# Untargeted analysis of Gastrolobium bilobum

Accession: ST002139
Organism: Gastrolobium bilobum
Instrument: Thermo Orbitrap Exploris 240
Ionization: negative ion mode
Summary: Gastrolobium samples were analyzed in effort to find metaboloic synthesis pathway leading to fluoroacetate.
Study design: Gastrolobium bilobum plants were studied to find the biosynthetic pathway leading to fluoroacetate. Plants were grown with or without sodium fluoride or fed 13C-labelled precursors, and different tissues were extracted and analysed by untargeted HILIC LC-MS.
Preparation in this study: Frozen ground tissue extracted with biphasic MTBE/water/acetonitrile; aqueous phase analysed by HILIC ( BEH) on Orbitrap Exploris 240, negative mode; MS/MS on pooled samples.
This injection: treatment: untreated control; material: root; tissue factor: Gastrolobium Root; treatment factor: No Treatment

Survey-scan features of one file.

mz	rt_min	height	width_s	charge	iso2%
146.9234	2.36	5.3e5	1	-	-
182.9778	2.36	1.1e5	2	-	-
266.8823	2.36	1.0e5	4	-	-
268.8778	2.36	4.7e4	1	-	-
200.8903	2.36	8.0e4	2	-	-
334.8701	2.36	5.0e4	2	-	-
414.8123	2.36	4.5e4	2	-	-
209.9191	2.36	6.4e4	1	-	-
408.8464	2.36	6.3e4	2	-	-
100.9049	2.36	5.5e4	1	-	-
357.8500	2.36	4.9e4	1	-	-
340.8597	2.37	3.6e5	1	-	-
148.9391	2.37	2.1e5	2	-	-
102.9335	2.37	2.0e5	2	-	-
130.9397	2.37	1.1e5	2	-	-
196.9220	2.37	8.8e4	2	-	-
344.8514	2.37	8.2e4	1	-	-
346.8253	2.37	7.6e4	2	-	-
190.8884	2.37	6.5e4	2	-	-
104.9290	2.37	6.4e4	3	-	-
488.7884	2.37	6.0e4	1	-	-
490.7849	2.37	6.0e4	1	-	-
262.9118	2.37	4.9e4	3	-	-
148.9188	2.37	3.4e5	1	-	-
342.8549	2.37	3.1e5	1	-	-
260.9164	2.37	1.2e5	2	-	-
235.9260	2.37	1.1e5	2	-	-
150.9345	2.37	8.9e4	2	-	-
348.8208	2.37	7.9e4	2	-	-
241.0119	2.37	6.3e4	1	-	-
227.0533	2.37	5.2e4	2	-	-
486.7897	2.37	4.3e4	2	-	-
198.8948	2.37	1.9e5	3	-	-
338.8591	2.37	1.6e5	2	-	-
150.9164	2.37	5.7e4	1	-	-
100.9049	2.37	5.4e4	3	-	-
68.9960	2.37	1.2e5	2	-	-
549.1677	2.37	4.9e4	1	-	-
311.1687	2.38	5.6e4	3	-	-
416.8081	2.38	4.2e4	1	-	-
227.0601	2.38	6.0e4	2	-	-
179.0560	2.38	4.3e4	2	-	-
91.0080	2.39	2.8e5	1	-	-
344.8252	2.39	6.9e4	2	-	-
406.8465	2.39	4.7e4	3	-	-
229.0089	2.39	7.0e4	7	-	-
328.9039	2.39	4.6e4	6	-	-
68.0016	2.39	1.2e5	1	-	-
138.8601	2.39	1.1e5	6	-	-
165.0405	2.39	6.0e4	2	-	-
228.9824	2.39	4.9e4	1	-	-
199.0068	2.39	4.6e4	6	-	-
294.8713	2.39	6.4e4	6	-	-
191.9321	2.39	4.3e4	4	-	-
159.8868	2.40	1.4e5	7	-	-
228.9791	2.40	7.6e4	2	-	-
212.8817	2.40	7.3e4	6	-	-
195.0511	2.40	1.1e5	4	-	-
259.0224	2.40	2.3e5	1	-	-
182.9798	2.40	1.4e5	2	-	-
161.8846	2.40	8.7e4	7	-	-
316.8534	2.40	6.9e4	5	-	-
230.7663	2.41	6.4e4	4	-	-
314.9056	2.41	5.0e4	4	-	-
182.9992	2.41	1.3e5	3	-	-
216.9285	2.41	9.7e4	4	-	-
164.9570	2.42	1.3e5	5	-	-
242.9436	2.42	4.5e4	2	-	-
193.9267	2.42	9.3e4	3	-	-
204.0854	2.42	6.9e4	8	-	-
155.8742	2.43	9.2e4	5	-	-
100.9050	2.43	5.8e4	1	-	-
387.1147	2.43	4.7e4	1	-	-
232.7638	2.43	1.1e5	5	-	-
332.8693	2.43	8.1e4	5	-	-
228.9823	2.43	6.6e4	4	-	-
264.8819	2.43	1.2e5	5	-	-
234.7614	2.43	9.3e4	5	-	-
128.9596	2.43	4.4e4	6	-	-
182.9990	2.44	1.5e5	1	-	-
100.9047	2.44	6.6e4	1	-	-
157.8719	2.44	6.5e4	1	-	-
232.9445	2.44	6.3e4	5	-	-
93.0078	2.44	4.5e5	1	-	-
191.9318	2.44	6.2e4	2	-	-
227.0581	2.45	7.3e4	3	-	-
82.9719	2.45	4.9e4	12	-	-
342.8247	2.45	7.4e4	3	-	-
410.8124	2.45	7.2e4	2	-	-
145.9417	2.45	4.7e4	3	-	-
189.9315	2.45	1.4e5	3	-	-
404.8463	2.46	8.8e4	3	-	-
242.8998	2.46	6.6e4	6	-	-
472.8335	2.46	6.3e4	3	-	-
310.8874	2.46	5.5e4	5	-	-
355.0885	2.46	4.8e4	1	-	-
349.8673	2.46	4.5e4	3	-	-
228.9791	2.46	8.3e4	4	-	-
394.8909	2.46	5.0e4	5	-	-
182.9778	2.46	1.5e5	8	-	-
210.8841	2.46	1.0e5	7	-	-
102.9021	2.46	5.1e4	3	-	-
482.7895	2.46	4.3e4	1	-	-
258.9159	2.46	2.3e5	4	-	-
326.9034	2.46	1.1e5	3	-	-
432.9837	2.46	5.8e4	1	-	-
129.9758	2.46	5.2e4	4	-	-
146.9660	2.47	2.7e5	4	-	-
196.8943	2.47	1.5e5	6	-	-
142.8966	2.47	1.0e5	4	-	-
366.9845	2.47	6.8e4	4	-	-
408.8229	2.47	4.5e4	2	-	-
197.9632	2.47	1.1e5	2	-	-
386.8412	2.47	1.1e5	2	-	-
108.9356	2.47	5.9e4	4	-	-
320.8865	2.47	5.3e4	4	-	-
183.0034	2.47	5.3e4	2	-	-
100.9049	2.47	8.4e4	2	-	-
128.8781	2.47	6.5e4	2	-	-
310.8753	2.47	6.0e4	1	-	-
98.9068	2.48	2.8e5	4	-	-
126.8810	2.48	1.0e5	1	-	-
229.0089	2.48	9.0e4	2	-	-
224.9087	2.48	8.9e4	1	-	-
163.9288	2.48	7.9e4	1	-	-
80.0016	2.48	4.8e4	4	-	-
214.8797	2.48	4.7e4	2	-	-
180.8996	2.48	5.3e5	1	-	-
207.9186	2.48	3.7e5	1	-	-
336.8588	2.48	3.5e5	2	-	-
170.8708	2.48	2.8e5	1	-	-
182.8968	2.48	1.7e5	1	-	-
326.8301	2.48	1.2e5	1	-	-
188.8877	2.48	6.5e4	2	-	-
303.9123	2.48	5.9e4	1	-	-
239.9031	2.48	5.8e4	1	-	-
202.0728	2.48	4.7e4	1	-	-
288.9365	2.48	4.4e4	1	-	-
328.8271	2.48	4.4e4	1	-	-
294.8801	2.48	2.8e5	1	-	-
289.9490	2.48	2.3e5	1	-	-
130.9836	2.48	1.9e5	1	-	-
321.8990	2.48	1.8e5	1	-	-
136.9098	2.48	1.7e5	1	-	-
68.9960	2.48	1.6e5	7	-	-
296.8772	2.48	1.6e5	1	-	-
418.8893	2.48	1.4e5	1	1	-
285.9085	2.48	1.3e5	1	-	-
354.8913	2.48	1.2e5	1	-	-
302.9135	2.48	9.9e4	1	-	-
372.8963	2.48	9.6e4	1	-	-
175.9687	2.48	8.7e4	1	-	-
100.9052	2.48	8.6e4	1	-	-
210.9500	2.48	8.4e4	1	-	-
335.8909	2.48	6.9e4	1	-	-
291.9467	2.48	6.8e4	1	-	-
187.8888	2.48	5.9e4	3	-	-
235.9261	2.48	3.4e5	1	-	-
197.8898	2.48	3.0e5	1	-	-
226.9660	2.48	2.2e5	1	-	-
199.8868	2.48	1.2e5	1	-	-
225.8973	2.48	8.8e4	1	-	-
138.9069	2.48	8.6e4	1	-	-
190.8883	2.48	8.1e4	2	-	-
340.9463	2.48	8.0e4	1	-	-
450.8391	2.48	6.7e4	1	-	-
386.9393	2.48	6.7e4	1	-	-
184.8897	2.48	6.4e4	1	-	-
144.8945	2.48	6.4e4	2	-	-
387.9406	2.48	5.1e4	1	-	-
172.8679	2.49	2.0e5	1	-	-
102.9488	2.49	1.4e5	5	-	-
206.9726	2.49	7.6e4	1	-	-
162.8391	2.49	6.4e4	1	-	-
162.8935	2.49	5.8e4	2	-	-
334.8636	2.49	5.6e4	2	-	-
144.9433	2.49	4.9e4	6	-	-
256.9552	2.49	4.6e4	1	-	-
160.8927	2.49	4.5e4	1	-	-
187.8610	2.49	1.1e5	1	-	-
160.8421	2.49	7.6e4	1	-	-
189.8582	2.49	6.9e4	2	-	-
146.0346	2.49	6.5e4	2	-	-
240.8709	2.49	4.9e4	4	-	-
192.8905	2.49	4.2e4	1	-	-
220.9625	2.49	8.9e4	1	-	-
196.8849	2.49	2.4e5	2	-	-
176.9168	2.50	5.2e5	1	-	-
216.9095	2.50	3.5e5	1	-	-
98.9643	2.50	2.0e5	1	-	-
198.9189	2.50	1.7e5	1	-	-
210.9403	2.50	1.5e5	1	-	-
232.7638	2.50	9.6e4	3	-	-
346.8142	2.50	5.6e5	1	-	-
314.8644	2.50	3.5e5	1	-	-
97.9595	2.50	1.9e5	1	-	-
164.9350	2.50	1.2e5	1	-	-
292.8948	2.50	9.3e4	1	-	-
348.8112	2.50	6.9e4	1	-	-
164.9475	2.50	6.3e4	2	-	-
390.8707	2.50	5.8e4	1	-	-
93.0079	2.50	5.1e5	7	-	-
237.8881	2.50	2.1e5	1	-	-
314.8767	2.50	1.6e5	1	-	-
254.8943	2.50	1.4e5	1	-	-
198.9275	2.50	1.4e5	1	-	-
262.9024	2.50	9.3e4	1	-	-
294.8523	2.50	9.0e4	1	-	-
133.0143	2.50	5.0e5	1	-	-
232.9317	2.50	3.4e5	1	-	-
187.9417	2.50	3.3e5	1	-	-
346.9785	2.50	3.0e5	2	-	-
229.9371	2.50	1.6e5	1	-	-
227.0545	2.50	1.3e5	1	-	-
196.8563	2.50	1.1e5	1	-	-
320.8277	2.51	4.1e5	0	-	-
317.8282	2.51	2.4e5	0	-	-
191.0198	2.51	2.1e5	1	-	-
163.9857	2.51	8.4e4	1	-	-
314.8290	2.51	1.8e5	1	-	-
68.9959	2.51	1.7e5	1	-	-
297.9849	2.51	7.7e4	1	-	-
362.8755	2.51	7.5e4	1	-	-
218.9653	2.51	1.9e5	2	-	-
159.8868	2.51	1.3e5	3	-	-
220.9624	2.51	8.2e4	1	-	-
264.8725	2.51	9.3e4	2	-	-
189.8581	2.52	1.2e5	2	-	-
160.8421	2.52	9.4e4	16	-	-
136.9096	2.52	8.2e4	1	-	-
214.8799	2.52	7.1e4	2	-	-
164.8362	2.52	4.2e4	5	-	-
234.7614	2.52	6.2e4	3	-	-
100.9044	2.52	5.4e4	1	-	-
161.8846	2.52	9.5e4	2	-	-
226.8011	2.52	5.0e4	2	-	-
66.0098	2.53	1.2e5	1	-	-
229.0088	2.53	9.4e4	5	-	-
238.8698	2.53	4.9e4	2	-	-
354.8909	2.53	4.3e4	2	-	-
304.9087	2.53	2.2e5	3	-	-
188.8877	2.53	6.5e4	5	-	-
340.8358	2.53	5.7e4	4	-	-
280.8871	2.53	4.9e4	5	-	-
100.9049	2.54	7.4e4	1	-	-
155.8742	2.54	7.1e4	7	-	-
202.0732	2.54	5.9e4	2	-	-
157.8719	2.54	4.5e4	3	-	-
79.0176	2.54	4.2e4	3	-	-
182.9991	2.54	1.7e5	2	-	-
264.8817	2.54	6.7e4	1	-	-
212.8817	2.54	5.0e4	5	-	-
196.8943	2.55	1.1e5	2	-	-
349.8672	2.55	4.2e4	2	-	-
226.9661	2.55	5.8e4	3	-	-
102.9488	2.56	1.7e5	16	-	-
305.9102	2.56	6.1e4	4	-	-
160.8928	2.56	4.7e4	2	-	-
182.8967	2.56	2.6e5	15	-	-
227.0608	2.56	6.2e4	1	-	-
207.9186	2.57	4.2e5	12	-	-
136.9098	2.57	2.7e5	14	-	-
128.8781	2.57	8.4e4	10	-	-
138.9069	2.57	1.2e5	5	-	-
288.9365	2.57	1.1e5	6	-	-
337.8613	2.57	5.0e4	12	-	-
100.9051	2.57	8.2e4	3	-	-
227.0570	2.57	7.4e4	1	-	-
176.9604	2.57	5.9e4	1	-	-
337.8765	2.57	4.4e4	1	-	-
182.9994	2.58	1.5e5	1	-	-
126.8810	2.58	1.4e5	2	-	-
142.8967	2.58	1.1e5	6	-	-
234.7618	2.58	5.3e4	1	-	-
324.8347	2.58	4.2e4	1	-	-
294.8801	2.58	4.7e4	4	-	-
144.8944	2.58	5.8e4	15	-	-
184.8898	2.59	5.8e4	9	-	-
227.0599	2.59	6.6e4	1	-	-
190.8884	2.59	8.7e4	8	-	-
178.9043	2.59	5.7e4	7	-	-
178.9490	2.60	1.1e5	12	-	-
153.9000	2.60	9.0e4	6	-	-
102.9021	2.60	4.5e4	4	-	-
100.9050	2.60	8.5e4	1	-	-
174.8649	2.60	6.8e4	11	-	-
353.8489	2.61	4.9e4	4	-	-
183.0033	2.61	6.4e4	3	-	-
172.8678	2.61	3.0e5	18	-	-
195.8947	2.61	4.8e4	3	-	-
236.8305	2.61	4.7e4	7	-	-
310.8577	2.61	5.0e4	11	-	-
98.9068	2.62	2.5e5	17	-	-
82.9719	2.62	4.8e4	8	-	-
182.9778	2.62	1.8e5	7	-	-
100.9047	2.62	8.9e4	1	-	-
96.0203	2.62	4.4e4	2	-	-
146.9613	2.62	1.5e5	11	-	-
310.9311	2.62	7.2e4	14	-	-
79.0176	2.62	5.0e4	6	-	-
164.9284	2.62	5.0e4	2	-	-
164.8362	2.62	4.3e4	3	-	-
580.8016	2.63	4.6e4	4	-	-
102.9021	2.63	4.4e4	2	-	-
175.9595	2.63	1.5e5	10	-	-
183.0037	2.63	7.1e4	1	-	-
162.8934	2.63	6.8e4	5	-	-
310.8798	2.63	4.7e4	6	-	-
192.8904	2.63	4.6e4	16	-	-
304.9147	2.64	3.8e5	8	-	-
502.8586	2.64	7.3e4	6	-	-
335.8911	2.64	4.3e4	3	-	-
170.8708	2.64	5.0e5	15	-	-
226.9275	2.64	9.9e4	11	-	-
225.8973	2.64	9.8e4	5	-	-
316.8013	2.64	4.4e4	1	-	-
450.8442	2.64	1.7e5	11	-	-
320.8864	2.65	5.0e5	19	-	-
372.9014	2.65	1.3e5	9	-	-
518.8316	2.65	8.7e4	10	-	-
227.0598	2.65	7.5e4	5	-	-
182.9980	2.65	1.5e5	1	-	-
163.9288	2.65	1.1e5	8	-	-
191.9286	2.65	4.6e4	1	-	-
93.0079	2.65	4.9e5	2	-	-
108.9356	2.65	6.6e4	7	-	-
234.7614	2.65	4.2e4	2	-	-
434.8712	2.65	1.2e5	7	-	-
285.9085	2.65	9.9e4	5	-	-
227.0544	2.66	7.3e4	3	-	-
126.8810	2.66	1.2e5	7	-	-
183.0028	2.66	7.0e4	2	-	-
187.8887	2.66	6.3e4	7	-	-
229.8742	2.66	5.2e4	6	-	-
229.0089	2.67	9.4e4	4	-	-
182.9802	2.67	1.6e5	1	-	-
129.9758	2.67	7.3e4	6	-	-
248.8871	2.67	5.2e4	12	-	-
388.8740	2.67	1.8e5	20	-	-
220.9624	2.67	4.6e4	2	-	-
239.9031	2.68	6.0e4	11	-	-
275.8798	2.68	6.3e4	11	-	-
242.9435	2.68	2.3e5	17	-	-
394.8397	2.69	6.1e4	7	-	-
229.0083	2.69	8.4e4	1	-	-
100.9048	2.69	7.3e4	2	-	-
161.0456	2.70	4.5e4	5	-	-
182.9707	2.70	6.0e4	1	-	-
187.8888	2.70	5.7e4	2	-	-
236.8304	2.70	5.3e4	5	-	-
229.0086	2.71	9.1e4	2	-	-
440.8887	2.71	5.8e4	7	-	-
335.8911	2.71	5.6e4	2	-	-
180.8619	2.71	5.8e4	8	-	-
178.8651	2.71	4.4e4	1	-	-
182.9779	2.71	1.9e5	10	-	-
100.9051	2.71	6.8e4	4	-	-
87.0087	2.72	1.6e5	17	-	-
126.8810	2.72	9.0e4	8	-	-
247.9599	2.72	5.1e4	10	-	-
220.9625	2.72	4.8e4	1	-	-
472.8335	2.72	5.3e4	3	-	-
128.9596	2.72	5.1e4	19	-	-
229.0083	2.73	9.5e4	1	-	-
114.9899	2.73	5.4e4	2	-	-
96.0203	2.73	4.8e4	4	-	-
264.8817	2.73	4.2e4	1	-	-
318.8911	2.73	5.3e4	13	-	-
164.9569	2.74	5.1e4	4	-	-
182.9987	2.75	1.8e5	2	-	-
187.8888	2.75	4.4e4	3	-	-
202.0729	2.75	6.1e4	5	-	-
456.8613	2.75	6.8e4	15	-	-
229.0085	2.76	9.3e4	1	-	-
87.0087	2.76	1.7e5	7	-	-
229.0083	2.76	1.1e5	2	-	-
100.9050	2.76	4.7e4	1	-	-
248.9096	2.76	4.4e4	3	-	-
227.0550	2.77	7.2e4	4	-	-
184.8897	2.77	4.3e4	4	-	-
182.9802	2.77	1.7e5	2	-	-
326.8522	2.77	6.4e4	3	-	-
228.9822	2.78	7.0e4	8	-	-
182.9746	2.78	6.1e4	1	-	-
192.9284	2.78	4.8e4	9	-	-
190.8884	2.78	5.0e4	12	-	-
160.0376	2.78	4.2e4	1	-	-
100.9050	2.80	6.7e4	2	-	-
227.0538	2.80	5.9e4	1	-	-
264.8820	2.80	4.8e4	4	-	-
187.8887	2.80	4.4e4	1	-	-
335.8910	2.80	4.9e4	5	-	-
229.0088	2.81	1.0e5	2	-	-
79.0176	2.81	4.8e4	4	-	-
482.7887	2.81	4.5e4	2	-	-
248.9606	2.81	4.6e4	2	-	-
190.8424	2.81	4.5e4	3	-	-
534.8042	2.82	7.0e4	22	-	-
518.8316	2.82	5.3e4	2	-	-
135.0425	2.82	5.3e4	2	-	-
